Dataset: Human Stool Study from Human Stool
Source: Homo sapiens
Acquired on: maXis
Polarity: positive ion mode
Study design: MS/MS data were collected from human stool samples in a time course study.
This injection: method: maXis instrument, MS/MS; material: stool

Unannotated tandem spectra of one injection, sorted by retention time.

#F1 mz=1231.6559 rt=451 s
mz: 155.070, 180.102, 305.179, 331.134, 349.142, 367.153, 385.141, 456.213, 457.214, 510.225, 511.228, 633.290, 635.308, 636.312, 637.312, 1231.657
abundance: 7, 5, 4, 7, 9, 7, 5, 13, 5, 44, 19, 7, 100, 35, 10, 53

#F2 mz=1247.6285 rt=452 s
mz: 180.099, 205.101, 649.276, 650.276, 651.281, 652.280, 653.284, 654.282, 655.277
abundance: 4, 4, 13, 7, 100, 42, 20, 6, 4

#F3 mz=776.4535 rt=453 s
mz: 180.100, 181.103, 303.168, 305.184, 359.193, 360.196, 484.278, 485.281, 486.281
abundance: 100, 10, 6, 14, 20, 7, 98, 32, 6

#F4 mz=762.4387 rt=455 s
mz: 120.080, 126.090, 130.068, 155.068, 162.087, 166.085, 168.101, 177.100, 178.088, 180.100, 181.102, 192.091, 194.120, 273.119, 291.173, 305.181, 345.178, 346.184, 347.167, 393.260, 413.267, 455.388, 458.260, 470.261, 471.267, 472.260, 473.285, 479.221, 533.282
abundance: 5, 4, 5, 6, 5, 12, 6, 5, 6, 100, 16, 4, 5, 4, 4, 16, 39, 5, 4, 5, 4, 4, 4, 78, 30, 5, 5, 4, 4

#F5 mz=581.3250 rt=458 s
mz: 108.082, 126.093, 136.063, 139.076, 150.067, 155.072, 158.098, 163.118, 165.069, 168.102, 176.118, 180.099, 185.040, 185.098, 249.093, 259.137, 282.194, 286.148, 296.706, 297.146, 303.061, 404.152, 436.172, 456.252, 460.225, 479.215, 480.222, 509.322, 523.314, 533.782, 541.234, 563.315, 564.253, 564.320, 579.351, 581.326
abundance: 3, 4, 3, 3, 3, 5, 3, 4, 3, 5, 3, 10, 4, 4, 3, 3, 5, 5, 3, 4, 4, 3, 4, 4, 3, 5, 4, 3, 4, 3, 3, 6, 3, 4, 9, 100

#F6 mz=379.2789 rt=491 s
mz: 96.057, 107.084, 110.907, 117.071, 119.087, 131.084, 133.959, 135.120, 139.038, 141.068, 145.098, 146.110, 147.078, 156.071, 160.069, 162.107, 171.091, 172.114, 173.128, 177.084, 190.164, 197.134, 204.091, 211.151, 213.167, 223.147, 224.137, 233.127, 243.208, 273.113, 277.178, 314.074, 323.225, 324.187, 341.278, 379.278
abundance: 10, 12, 10, 11, 17, 16, 11, 18, 12, 10, 19, 11, 14, 11, 10, 13, 12, 10, 10, 10, 11, 23, 12, 17, 16, 10, 10, 10, 12, 13, 17, 10, 10, 10, 10, 100

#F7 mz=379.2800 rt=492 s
mz: 105.071, 107.085, 112.124, 123.061, 123.118, 124.082, 125.066, 127.075, 138.126, 143.082, 145.100, 145.969, 149.134, 155.070, 170.100, 171.116, 173.134, 176.067, 195.108, 199.147, 208.100, 209.140, 219.132, 225.158, 255.209, 265.114, 303.145, 305.201, 317.317, 323.291, 332.113, 341.216, 342.291, 346.265, 377.225, 379.280
abundance: 16, 16, 17, 15, 15, 18, 15, 15, 15, 15, 25, 15, 14, 37, 18, 14, 26, 19, 15, 17, 14, 14, 14, 22, 15, 15, 15, 14, 15, 14, 20, 15, 19, 16, 25, 100

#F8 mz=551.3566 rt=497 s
mz: 124.075, 134.095, 136.111, 137.115, 180.101, 181.103, 259.178, 260.183, 301.190, 305.183, 426.274
abundance: 13, 4, 55, 6, 100, 13, 56, 8, 11, 4, 13

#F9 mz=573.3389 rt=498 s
mz: 146.057, 148.073, 166.089, 168.101, 169.100, 202.083, 203.087, 281.159, 282.166, 283.176, 313.155, 315.166, 316.167, 323.172, 325.152, 327.165, 328.170, 448.250, 449.260, 571.358, 573.340
abundance: 14, 16, 4, 8, 4, 100, 12, 13, 5, 6, 9, 67, 10, 5, 6, 30, 9, 5, 4, 5, 42

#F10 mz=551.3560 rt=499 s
mz: 124.075, 136.111, 137.114, 180.101, 181.105, 259.178, 260.181, 301.188, 305.183, 426.273, 427.274
abundance: 5, 59, 8, 100, 14, 44, 11, 8, 4, 14, 5

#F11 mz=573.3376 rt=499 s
mz: 136.110, 141.051, 146.056, 147.116, 148.071, 149.076, 168.100, 169.102, 180.101, 202.082, 203.083, 269.159, 281.162, 282.129, 282.162, 283.170, 293.192, 313.152, 315.165, 316.168, 318.184, 323.172, 325.150, 327.166, 328.172, 448.251, 449.254, 573.338
abundance: 4, 5, 19, 5, 16, 6, 9, 5, 6, 100, 13, 6, 6, 5, 6, 5, 4, 9, 81, 15, 4, 6, 6, 47, 10, 4, 4, 22

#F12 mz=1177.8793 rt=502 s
mz: 339.267, 357.279, 358.281, 375.289, 376.292, 785.591, 786.593
abundance: 6, 100, 25, 16, 5, 11, 6

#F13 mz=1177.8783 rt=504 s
mz: 339.267, 357.279, 358.281, 375.288, 785.590, 786.592
abundance: 5, 100, 22, 13, 7, 4

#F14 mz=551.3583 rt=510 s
mz: 136.112, 180.102, 181.104, 259.180, 305.185
abundance: 24, 100, 10, 11, 4

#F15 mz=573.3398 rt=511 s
mz: 146.057, 148.073, 155.066, 202.082, 203.087, 281.161, 283.178, 315.166, 316.169, 327.165, 328.170, 573.338
abundance: 9, 35, 4, 88, 9, 6, 9, 100, 14, 42, 10, 13

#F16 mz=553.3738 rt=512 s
mz: 126.090, 136.111, 180.101, 181.104, 259.178, 305.187
abundance: 4, 27, 100, 13, 7, 5

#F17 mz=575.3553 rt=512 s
mz: 136.108, 146.055, 148.072, 149.074, 155.069, 166.081, 184.070, 202.083, 203.085, 281.158, 283.176, 315.165, 316.169, 327.168, 328.170, 362.216, 573.341, 575.360
abundance: 5, 7, 32, 4, 5, 4, 5, 100, 8, 14, 11, 83, 21, 30, 5, 4, 11, 15

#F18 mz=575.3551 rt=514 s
mz: 95.083, 108.074, 112.074, 122.061, 143.049, 146.059, 148.073, 149.073, 150.085, 152.037, 159.078, 168.105, 188.091, 202.082, 203.085, 246.157, 281.164, 283.178, 284.215, 313.152, 315.166, 316.169, 323.161, 327.167, 328.169, 341.667, 366.176, 389.195, 463.274, 470.214, 480.741, 517.247, 519.216, 531.183, 563.277, 573.351
abundance: 10, 10, 7, 7, 8, 20, 44, 9, 11, 7, 7, 9, 7, 89, 15, 9, 8, 13, 7, 8, 100, 12, 12, 31, 19, 7, 7, 9, 8, 7, 8, 8, 7, 7, 10, 30

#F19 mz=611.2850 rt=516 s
mz: 99.043, 110.077, 121.101, 127.082, 135.082, 148.102, 150.060, 166.083, 168.100, 169.064, 180.102, 194.119, 201.151, 212.153, 215.175, 270.194, 279.195, 280.195, 281.206, 287.153, 299.132, 300.151, 301.151, 302.156, 303.172, 338.193, 354.218, 380.254, 431.263, 466.231, 552.257, 576.373, 597.273, 608.365, 609.371, 611.283
abundance: 5, 5, 4, 4, 4, 4, 5, 6, 10, 9, 10, 4, 7, 4, 5, 4, 6, 6, 6, 4, 5, 6, 13, 5, 4, 4, 4, 4, 9, 4, 4, 6, 6, 9, 10, 100

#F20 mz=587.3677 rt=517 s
mz: 107.084, 109.105, 122.033, 135.118, 136.115, 144.110, 147.116, 151.141, 155.069, 168.100, 180.098, 189.057, 203.186, 216.075, 219.143, 252.071, 258.279, 259.176, 263.244, 279.222, 285.184, 298.146, 301.143, 303.161, 307.221, 345.174, 352.167, 365.269, 366.263, 419.253, 427.223, 441.282, 464.138, 518.274, 568.328, 587.367
abundance: 19, 26, 18, 16, 18, 28, 16, 15, 47, 24, 40, 18, 14, 16, 14, 15, 22, 32, 16, 21, 25, 19, 18, 14, 23, 16, 14, 34, 29, 15, 14, 17, 25, 19, 16, 100

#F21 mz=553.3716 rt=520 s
mz: 124.075, 136.112, 137.114, 180.101, 181.104, 182.108, 259.179, 265.177, 305.183, 426.275
abundance: 5, 32, 5, 100, 15, 5, 15, 5, 4, 7

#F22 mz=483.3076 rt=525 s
mz: 92.061, 100.133, 119.082, 121.064, 135.115, 135.860, 136.075, 143.082, 149.053, 149.095, 151.073, 161.136, 165.089, 167.069, 174.050, 179.140, 180.102, 184.070, 189.133, 191.106, 201.163, 205.124, 243.212, 247.184, 258.165, 261.151, 328.003, 329.203, 333.241, 363.204, 406.662, 426.303, 464.335, 481.280, 481.326, 483.305
abundance: 14, 13, 13, 13, 13, 13, 13, 21, 13, 87, 30, 17, 34, 13, 15, 13, 24, 13, 13, 17, 16, 29, 13, 13, 16, 13, 16, 16, 41, 18, 15, 20, 13, 13, 16, 100

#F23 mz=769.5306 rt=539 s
mz: 129.102, 155.069, 165.088, 166.092, 167.094, 173.085, 180.099, 183.110, 215.176, 217.122, 237.953, 245.141, 248.135, 293.185, 305.195, 328.155, 394.212, 423.319, 424.255, 437.198, 438.192, 441.345, 465.223, 530.380, 590.418, 591.427, 591.501, 592.422, 593.453, 607.403, 608.435, 625.434, 626.436, 715.497, 716.518, 749.514
abundance: 16, 17, 22, 15, 15, 23, 23, 17, 16, 21, 16, 19, 20, 20, 19, 41, 18, 18, 16, 15, 16, 19, 20, 18, 100, 26, 18, 24, 16, 16, 38, 16, 16, 32, 20, 16

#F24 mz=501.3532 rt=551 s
mz: 107.089, 113.062, 121.066, 121.099, 123.083, 133.102, 145.100, 148.118, 155.047, 159.137, 180.099, 187.147, 191.111, 193.156, 205.073, 207.140, 210.182, 212.131, 215.182, 255.147, 255.185, 260.048, 279.169, 285.205, 311.132, 323.065, 323.201, 337.268, 340.266, 415.319, 417.330, 485.306, 497.561, 499.326, 499.371, 501.354
abundance: 6, 5, 5, 7, 5, 7, 8, 7, 5, 5, 8, 10, 5, 6, 7, 8, 5, 5, 6, 6, 6, 6, 8, 5, 5, 5, 6, 16, 5, 8, 7, 6, 6, 13, 23, 100

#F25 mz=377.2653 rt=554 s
mz: 95.049, 105.071, 123.043, 123.109, 124.045, 133.099, 134.056, 135.121, 145.019, 149.061, 155.066, 159.082, 161.059, 161.094, 162.135, 163.078, 165.056, 175.077, 175.119, 181.111, 190.129, 231.213, 242.144, 253.199, 261.181, 269.040, 270.132, 273.149, 278.250, 279.271, 311.274, 349.238, 358.275, 360.308, 375.254, 377.262
abundance: 15, 26, 57, 17, 14, 14, 16, 24, 19, 14, 16, 14, 21, 23, 14, 16, 14, 15, 14, 18, 15, 18, 14, 15, 18, 15, 17, 15, 26, 15, 17, 15, 15, 16, 21, 100

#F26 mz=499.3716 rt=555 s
mz: 105.068, 111.922, 125.006, 131.988, 135.081, 135.119, 139.111, 142.989, 145.102, 148.118, 166.095, 173.085, 175.108, 175.148, 179.039, 181.123, 181.154, 187.147, 210.156, 239.245, 245.154, 254.205, 333.231, 337.273, 379.757, 386.097, 393.302, 415.323, 421.325, 423.144, 470.383, 481.295, 486.818, 497.314, 497.353, 499.373
abundance: 10, 5, 5, 5, 6, 4, 7, 4, 6, 4, 4, 5, 4, 6, 5, 7, 4, 6, 4, 5, 6, 6, 4, 5, 4, 4, 6, 5, 4, 4, 5, 6, 5, 15, 6, 100

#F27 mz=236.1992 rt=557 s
mz: 99.990, 107.047, 109.996, 112.073, 113.931, 121.097, 122.068, 122.099, 124.110, 131.088, 136.117, 137.023, 137.114, 138.088, 151.112, 152.952, 153.028, 155.039, 159.120, 161.099, 161.129, 169.100, 172.107, 177.047, 178.126, 179.115, 180.136, 183.069, 183.091, 195.066, 199.143, 206.112, 208.206, 213.073, 217.198, 236.202
abundance: 10, 9, 11, 12, 12, 12, 13, 11, 11, 10, 9, 10, 10, 20, 16, 14, 9, 10, 11, 9, 11, 10, 11, 10, 13, 10, 9, 11, 14, 11, 11, 11, 10, 10, 10, 100

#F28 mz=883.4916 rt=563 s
mz: 180.101, 181.104, 194.114, 273.118, 287.134, 299.137, 300.141, 301.148, 305.185, 306.188, 466.232, 591.316, 592.320, 593.319
abundance: 23, 8, 5, 5, 11, 100, 15, 7, 22, 9, 6, 60, 32, 9

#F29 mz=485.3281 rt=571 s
mz: 125.002, 131.086, 133.100, 135.120, 145.100, 147.114, 157.101, 159.120, 161.130, 163.144, 173.131, 175.144, 177.162, 184.069, 185.133, 187.146, 189.164, 199.147, 201.160, 203.179, 205.125, 205.153, 215.145, 215.175, 217.197, 219.133, 225.161, 233.153, 234.149, 245.161, 267.212, 393.311, 448.313, 467.322, 482.349, 483.333
abundance: 36, 35, 35, 40, 44, 39, 35, 93, 37, 63, 86, 57, 65, 66, 38, 86, 93, 36, 55, 43, 45, 41, 60, 41, 38, 81, 36, 100, 35, 37, 37, 53, 51, 36, 43, 68

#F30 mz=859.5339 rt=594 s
mz: 121.952, 134.088, 135.117, 147.077, 155.066, 163.109, 173.078, 180.098, 181.103, 182.951, 242.060, 291.224, 294.105, 358.210, 389.786, 390.084, 399.326, 415.267, 429.306, 438.209, 439.294, 441.331, 442.234, 453.290, 455.314, 456.309, 488.245, 508.156, 562.155, 660.885, 665.431, 855.595, 856.457, 856.603, 857.519, 859.535
abundance: 4, 4, 3, 6, 8, 3, 3, 5, 4, 3, 3, 3, 3, 4, 3, 3, 3, 3, 7, 3, 3, 4, 3, 3, 8, 4, 3, 3, 3, 3, 3, 4, 4, 3, 3, 100
